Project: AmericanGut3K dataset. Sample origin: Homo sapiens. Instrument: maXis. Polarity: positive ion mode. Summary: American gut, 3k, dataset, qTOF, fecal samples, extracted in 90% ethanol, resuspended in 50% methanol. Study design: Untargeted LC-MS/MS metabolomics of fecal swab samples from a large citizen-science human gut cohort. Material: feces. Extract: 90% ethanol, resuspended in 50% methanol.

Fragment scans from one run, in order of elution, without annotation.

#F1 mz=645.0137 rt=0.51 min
No.;Product m/z;relative abundance
1;228.0253;353
2;321.2126;353
3;350.8576;279
4;359.2422;250
5;420.8904;455
6;425.2596;397
7;431.1139;309
8;478.0895;382
9;481.5494;294
10;496.7669;353
11;508.4958;426
12;542.0079;323
13;591.7878;338
14;622.0308;250
15;645.0091;999

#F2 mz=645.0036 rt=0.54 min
No.;Product m/z;relative abundance
1;195.0550;133
2;244.2154;140
3;246.9201;140
4;361.8418;127
5;375.3790;240
6;396.9692;213
7;542.8237;247
8;545.7335;300
9;551.7406;173
10;570.7193;180
11;574.2363;160
12;578.1414;140
13;588.5402;153
14;619.7230;140
15;626.4120;240
16;636.6981;153
17;641.5078;127
18;643.1142;160
19;645.0084;999

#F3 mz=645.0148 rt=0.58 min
No.;Product m/z;relative abundance
1;222.8879;179
2;330.8282;154
3;336.7676;333
4;366.9236;219
5;373.8974;203
6;375.9644;171
7;403.0397;260
8;478.2304;195
9;573.0485;171
10;573.9022;187
11;591.9145;171
12;593.6561;244
13;603.0167;219
14;645.0183;999

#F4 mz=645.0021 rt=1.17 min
No.;Product m/z;relative abundance
1;335.1651;558
2;356.7507;558
3;358.8861;500
4;378.0009;647
5;400.8726;764
6;468.9259;705
7;479.6732;941
8;481.7009;470
9;510.2934;794
10;570.8450;558
11;577.6952;470
12;582.7925;999
13;622.0262;764
14;641.9537;529

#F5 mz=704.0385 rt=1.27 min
No.;Product m/z;relative abundance
1;243.9280;92
2;292.8842;79
3;352.9852;79
4;362.8653;89
5;393.2931;65
6;435.3399;86
7;436.0571;86
8;465.7003;75
9;492.1512;58
10;508.6845;62
11;539.9256;58
12;544.7562;68
13;545.2202;99
14;558.7541;86
15;582.0123;58
16;587.0589;58
17;597.9570;72
18;612.2940;75
19;620.1627;82
20;622.0394;96
21;631.6978;79
22;639.2365;79
23;643.9504;58
24;644.0103;999
25;645.0049;58
26;645.0486;68
27;681.9933;110
28;686.0943;68

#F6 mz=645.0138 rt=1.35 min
No.;Product m/z;relative abundance
1;236.1379;206
2;333.9633;165
3;456.8260;149
4;565.7134;140
5;603.4500;165
6;612.7638;165
7;623.8625;206
8;642.6359;149
9;645.0121;999

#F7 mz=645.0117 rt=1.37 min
No.;Product m/z;relative abundance
1;259.0106;432
2;306.1187;729
3;321.2130;864
4;345.2358;432
5;406.2738;567
6;427.7944;567
7;433.9829;486
8;502.9197;999
9;503.7430;513
10;547.3736;648
11;604.1467;810

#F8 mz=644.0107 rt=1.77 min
No.;Product m/z;relative abundance
1;390.3698;96
2;393.9756;86
3;432.6781;73
4;463.7492;59
5;486.7220;76
6;501.0994;56
7;526.8110;63
8;539.9988;63
9;549.8580;73
10;598.8083;63
11;602.0197;59
12;644.0076;999

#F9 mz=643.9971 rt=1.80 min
No.;Product m/z;relative abundance
1;331.9483;638
2;364.8444;383
3;384.9345;616
4;408.8984;425
5;420.7703;404
6;450.8447;489
7;524.7945;446
8;525.7244;340
9;534.1155;468
10;540.9144;744
11;548.8245;361
12;550.7484;340
13;579.9325;425
14;602.0195;999
15;602.0787;574
16;603.0276;489
17;626.8597;425
18;639.6622;361
19;641.0083;510

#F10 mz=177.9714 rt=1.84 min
No.;Product m/z;relative abundance
1;84.9591;210
2;92.0570;243
3;118.9889;201
4;119.0502;999
5;135.9674;269
6;140.9947;227
7;153.9692;277
8;154.9360;193
9;154.9874;311
10;167.9742;185

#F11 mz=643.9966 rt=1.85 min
No.;Product m/z;relative abundance
1;229.0190;400
2;413.4731;540
3;438.9869;779
4;507.9585;560
5;520.7864;739
6;570.3711;579
7;577.9471;340
8;582.0429;679
9;584.8024;599
10;602.9130;460
11;621.0020;340
12;640.9962;999
13;641.5134;479

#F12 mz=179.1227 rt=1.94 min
No.;Product m/z;relative abundance
1;91.0532;529
2;119.0514;999
3;131.9745;242
4;143.9613;242
5;161.0944;176
6;179.1211;521

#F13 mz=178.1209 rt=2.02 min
No.;Product m/z;relative abundance
1;117.0565;52
2;119.0516;122
3;120.0447;50
4;149.0114;59
5;178.1232;999

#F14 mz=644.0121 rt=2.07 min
No.;Product m/z;relative abundance
1;185.0789;91
2;270.9440;61
3;331.0084;69
4;340.2293;59
5;348.8016;53
6;384.8727;53
7;426.8037;64
8;430.7340;43
9;471.7904;61
10;475.4573;75
11;501.8262;51
12;508.7865;51
13;557.2458;69
14;561.1707;56
15;569.7206;59
16;579.0371;80
17;582.5744;72
18;600.8321;56
19;637.6885;48
20;637.9796;59
21;644.0101;999

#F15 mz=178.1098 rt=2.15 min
No.;Product m/z;relative abundance
1;91.0539;552
2;114.9493;238
3;119.0281;333
4;119.0506;999
5;131.9946;228
6;136.9160;247
7;158.9546;266

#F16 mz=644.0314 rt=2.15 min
No.;Product m/z;relative abundance
1;186.9406;743
2;198.9953;640
3;212.9086;589
4;351.9099;691
5;372.0453;563
6;385.0320;563
7;390.7933;538
8;459.9631;487
9;463.7958;410
10;482.9849;640
11;568.3536;819
12;572.2932;461
13;574.9321;717
14;582.0092;999
15;591.9847;512
16;597.9669;487
17;599.9789;487
18;619.9470;538

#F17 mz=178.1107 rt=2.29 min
No.;Product m/z;relative abundance
1;91.0489;444
2;118.9172;577
3;118.9626;510
4;119.0380;754
5;141.0351;999
6;144.9598;865
7;167.0198;643
8;170.0093;799

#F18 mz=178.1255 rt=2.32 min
No.;Product m/z;relative abundance
1;91.0572;70
2;119.0467;131
3;136.9523;82
4;137.9203;55
5;149.0037;85
6;155.9582;73
7;178.1231;999

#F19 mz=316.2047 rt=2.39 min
No.;Product m/z;relative abundance
1;102.0923;999
2;123.1163;568
3;190.9309;146
4;250.9397;228
5;252.8568;235
6;258.1019;187
7;272.9243;179
8;285.9846;309
9;286.9128;187
10;293.9484;390

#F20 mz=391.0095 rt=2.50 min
No.;Product m/z;relative abundance
1;124.0154;833
2;154.9835;805
3;206.9722;749
4;207.0545;666
5;226.9024;777
6;231.9905;527
7;271.0329;777
8;273.0018;500
9;285.2764;666
10;289.1322;694
11;291.9956;472
12;315.0042;888
13;330.9730;999
14;337.2020;500
15;372.2249;638

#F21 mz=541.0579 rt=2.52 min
No.;Product m/z;relative abundance
1;116.0270;24
2;156.0116;383
3;157.0157;38
4;271.0320;999
5;272.0353;114
6;273.0276;69

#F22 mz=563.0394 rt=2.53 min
No.;Product m/z;relative abundance
1;156.0101;33
2;157.0154;28
3;271.0336;114
4;290.0118;23
5;293.0139;999
6;294.0188;106
7;295.0141;122
8;311.0230;85
9;312.0255;20
10;345.0026;46
11;363.0060;22

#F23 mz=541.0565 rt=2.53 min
No.;Product m/z;relative abundance
1;156.0113;430
2;157.0136;35
3;158.0060;27
4;271.0321;999
5;272.0335;196
6;273.0283;83

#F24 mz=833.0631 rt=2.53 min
No.;Product m/z;relative abundance
1;271.0298;20
2;293.0148;999
3;294.0163;127
4;295.0107;73
5;311.0242;50
6;563.0397;122
7;564.0437;38
8;565.0374;27

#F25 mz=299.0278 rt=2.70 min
No.;Product m/z;relative abundance
1;77.0049;54
2;85.0674;66
3;93.0254;93
4;115.0177;75
5;116.0281;296
6;120.0437;75
7;136.0126;66
8;136.0405;174
9;148.0525;159
10;184.0058;999
11;185.0177;90
12;231.0108;78
13;231.9144;57
14;238.1331;78
15;241.0829;81
16;253.2541;90
17;263.1998;66
18;271.1287;69
19;289.9238;84
20;297.2448;69
21;299.0284;811

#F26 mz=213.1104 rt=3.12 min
No.;Product m/z;relative abundance
1;99.9854;75
2;131.9055;60
3;141.0831;78
4;143.9948;69
5;149.9358;58
6;151.1176;81
7;153.0878;52
8;154.0707;95
9;156.9782;63
10;159.9644;49
11;167.0269;75
12;167.0979;46
13;170.9617;66
14;188.9274;60
15;201.8713;63
16;206.9327;46
17;210.9009;107
18;213.1102;999

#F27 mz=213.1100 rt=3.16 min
No.;Product m/z;relative abundance
1;109.1026;42
2;127.0905;58
3;128.9588;46
4;131.9299;50
5;143.9957;52
6;149.9412;105
7;164.9029;93
8;190.9279;60
9;213.1095;999

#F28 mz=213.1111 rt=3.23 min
No.;Product m/z;relative abundance
1;131.9277;141
2;149.9369;221
3;162.0067;83
4;213.1112;999

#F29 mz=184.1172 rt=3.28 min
No.;Product m/z;relative abundance
1;141.9583;22
2;156.1388;999
3;157.1430;131
4;159.9704;56
5;161.1024;26
6;184.1141;25

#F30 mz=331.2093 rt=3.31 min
No.;Product m/z;relative abundance
1;116.0039;46
2;123.1198;40
3;126.9498;48
4;133.0235;38
5;150.0612;50
6;174.9807;54
7;180.9857;52
8;210.1456;42
9;216.9117;36
10;227.1936;81
11;244.9174;68
12;248.9662;48
13;249.1064;34
14;253.0381;64
15;254.0761;34
16;260.8461;40
17;289.0592;34
18;290.8431;36
19;295.9044;83
20;327.9979;42
21;329.1938;205
22;331.2094;999

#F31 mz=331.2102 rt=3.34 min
No.;Product m/z;relative abundance
1;147.1184;24
2;155.0568;22
3;159.9236;21
4;167.1440;29
5;221.9451;17
6;250.9344;40
7;256.9075;18
8;262.0656;23
9;263.0707;31
10;275.9768;17
11;281.0762;16
12;284.9702;18
13;293.0971;30
14;304.8807;20
15;305.0100;26
16;306.2078;29
17;307.2114;17
18;308.8995;20
19;313.9977;20
20;317.0209;29
21;321.0269;27
22;329.1963;110
23;331.2088;999

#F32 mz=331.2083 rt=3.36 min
No.;Product m/z;relative abundance
1;79.0207;56
2;84.9637;60
3;88.0946;46
4;116.9987;38
5;143.9935;50
6;150.0628;46
7;171.0112;46
8;175.9757;46
9;186.0043;46
10;201.0110;44
11;227.1935;77
12;236.9808;48
13;264.9411;48
14;268.0638;46
15;272.8781;35
16;290.1031;44
17;302.0651;63
18;329.1934;179
19;331.2086;999

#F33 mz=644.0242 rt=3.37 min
No.;Product m/z;relative abundance
1;95.0890;749
2;118.9152;396
3;201.9751;729
4;225.9302;437
5;247.9322;520
6;248.9150;458
7;287.9370;354
8;290.0334;625
9;357.2388;354
10;361.3514;479
11;397.8286;437
12;427.7977;437
13;512.8386;396
14;537.0106;416
15;553.0447;645
16;572.6341;625
17;576.9344;458
18;586.9561;562
19;599.3289;375
20;599.9043;999
21;602.1016;354
22;610.1859;625
23;615.9699;354
24;618.4853;500
25;619.0402;333

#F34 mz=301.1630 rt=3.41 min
No.;Product m/z;relative abundance
1;121.0319;55
2;127.0744;78
3;137.0067;41
4;144.9902;41
5;169.9827;62
6;176.9465;55
7;202.9631;64
8;211.9859;73
9;229.0366;100
10;234.7586;84
11;237.0414;75
12;246.1279;48
13;252.0531;66
14;255.1555;36
15;261.0260;50
16;294.9606;46
17;295.0272;57
18;299.1841;41
19;301.1624;999

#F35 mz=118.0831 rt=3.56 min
No.;Product m/z;relative abundance
1;76.9280;34
2;90.9471;36
3;113.9836;43
4;118.0851;999

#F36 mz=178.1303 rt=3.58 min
No.;Product m/z;relative abundance
1;91.0566;954
2;94.9441;444
3;101.0040;422
4;119.0499;999
5;120.0520;488
6;129.0678;422
7;132.1606;732
8;136.9315;910
9;148.8989;932
10;155.9747;422
11;159.0162;821
12;175.0812;622

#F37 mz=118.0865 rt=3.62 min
No.;Product m/z;relative abundance
1;117.0721;147
2;118.0858;999

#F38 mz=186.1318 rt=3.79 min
No.;Product m/z;relative abundance
1;75.0261;36
2;109.0976;45
3;127.0924;52
4;140.9886;59
5;143.0825;61
6;145.1046;171
7;152.0222;61
8;161.9678;47
9;163.1158;999
10;163.9637;52
11;164.1141;205
12;179.9743;36
13;181.0946;38
14;181.1265;347
15;181.9492;56
16;186.1325;230

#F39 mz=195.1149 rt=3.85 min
No.;Product m/z;relative abundance
1;80.9455;55
2;89.0576;125
3;107.0686;84
4;121.0424;61
5;125.0353;156
6;131.9497;61
7;136.0506;191
8;139.0529;148
9;148.9737;75
10;151.0520;84
11;152.9443;78
12;154.9361;72
13;154.9632;107
14;163.0278;84
15;167.0831;70
16;170.9720;87
17;171.9754;58
18;172.9507;122
19;177.1138;87
20;184.0512;87
21;188.9271;93
22;195.1149;999

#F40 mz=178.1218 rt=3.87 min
No.;Product m/z;relative abundance
1;91.0544;51
2;119.0489;190
3;134.0153;85
4;138.9664;130
5;142.9526;72
6;172.9698;109
7;178.1248;999

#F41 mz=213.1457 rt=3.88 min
No.;Product m/z;relative abundance
1;97.0666;89
2;117.9636;89
3;131.9265;62
4;143.9958;120
5;145.0039;85
6;147.1077;67
7;149.1377;62
8;149.9394;147
9;162.0882;107
10;167.9503;58
11;184.0424;49
12;195.1210;71
13;200.0927;71
14;202.9651;42
15;213.1479;999

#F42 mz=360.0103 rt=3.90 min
No.;Product m/z;relative abundance
1;136.9291;594
2;227.0419;567
3;242.9252;459
4;247.9341;432
5;265.1593;783
6;282.9868;675
7;325.8708;621
8;339.2252;999
9;341.2233;567
10;343.8893;432
11;348.0109;972
12;352.9761;918
13;354.9409;594
14;358.2435;810

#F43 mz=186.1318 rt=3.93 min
No.;Product m/z;relative abundance
1;81.0682;116
2;89.0431;72
3;117.9784;69
4;119.9511;126
5;125.9773;66
6;127.0952;173
7;141.9562;72
8;145.1018;104
9;146.1053;101
10;161.9659;82
11;162.1071;101
12;162.9508;66
13;163.1154;999
14;164.1225;50
15;164.9900;110
16;181.1277;182
17;186.1346;198

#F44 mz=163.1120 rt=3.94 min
No.;Product m/z;relative abundance
1;118.0292;491
2;125.9668;333
3;128.0493;380
4;137.0482;761
5;151.0626;761
6;163.1142;999

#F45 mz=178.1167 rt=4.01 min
No.;Product m/z;relative abundance
1;119.0465;999
2;153.9332;185
3;167.0257;298
4;168.1073;403
5;171.9480;145

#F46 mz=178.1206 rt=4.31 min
No.;Product m/z;relative abundance
1;94.0161;91
2;113.9633;61
3;119.0484;314
4;153.9344;82
5;155.9745;52
6;178.1243;999

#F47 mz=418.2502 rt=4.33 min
No.;Product m/z;relative abundance
1;164.9241;223
2;175.1189;436
3;198.8320;521
4;224.9307;212
5;236.0332;212
6;290.9821;436
7;307.0158;361
8;326.0286;234
9;330.1968;170
10;333.2454;244
11;371.2351;999
12;374.2453;340
13;375.2498;181
14;376.0536;329
15;376.8881;298
16;379.0372;361
17;399.0247;181
18;418.2542;744

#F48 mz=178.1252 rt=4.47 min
No.;Product m/z;relative abundance
1;74.9298;64
2;119.0512;189
3;131.0010;88
4;178.1224;999

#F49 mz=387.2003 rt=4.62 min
No.;Product m/z;relative abundance
1;86.0142;35
2;117.9961;46
3;123.0798;46
4;196.9940;48
5;199.0674;45
6;204.9088;37
7;258.8650;35
8;262.8888;27
9;269.1721;37
10;284.9737;40
11;341.1924;111
12;342.1947;32
13;347.1330;30
14;361.8785;35
15;362.9177;56
16;371.3294;46
17;385.2960;33
18;387.1991;999

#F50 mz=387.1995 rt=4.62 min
No.;Product m/z;relative abundance
1;109.0285;43
2;189.1655;24
3;193.1290;31
4;201.0142;45
5;223.0022;45
6;223.0834;40
7;224.1360;37
8;246.9869;45
9;284.2675;30
10;317.0329;31
11;318.2268;30
12;321.8449;35
13;324.8560;26
14;327.1457;31
15;329.1249;26
16;329.9100;24
17;336.8474;40
18;341.1995;118
19;343.1939;28
20;349.9042;34
21;358.8492;37
22;362.9948;35
23;365.9876;27
24;369.3471;34
25;387.1990;999

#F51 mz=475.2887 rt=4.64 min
No.;Product m/z;relative abundance
1;133.0852;69
2;140.0836;67
3;219.0431;81
4;274.7987;67
5;293.1334;54
6;307.0215;72
7;323.0907;64
8;329.8379;52
9;359.0159;57
10;359.2483;52
11;365.0252;44
12;388.8886;39
13;392.7944;101
14;398.9878;74
15;430.3535;72
16;431.1944;39
17;450.0337;49
18;473.7776;44
19;475.2922;999
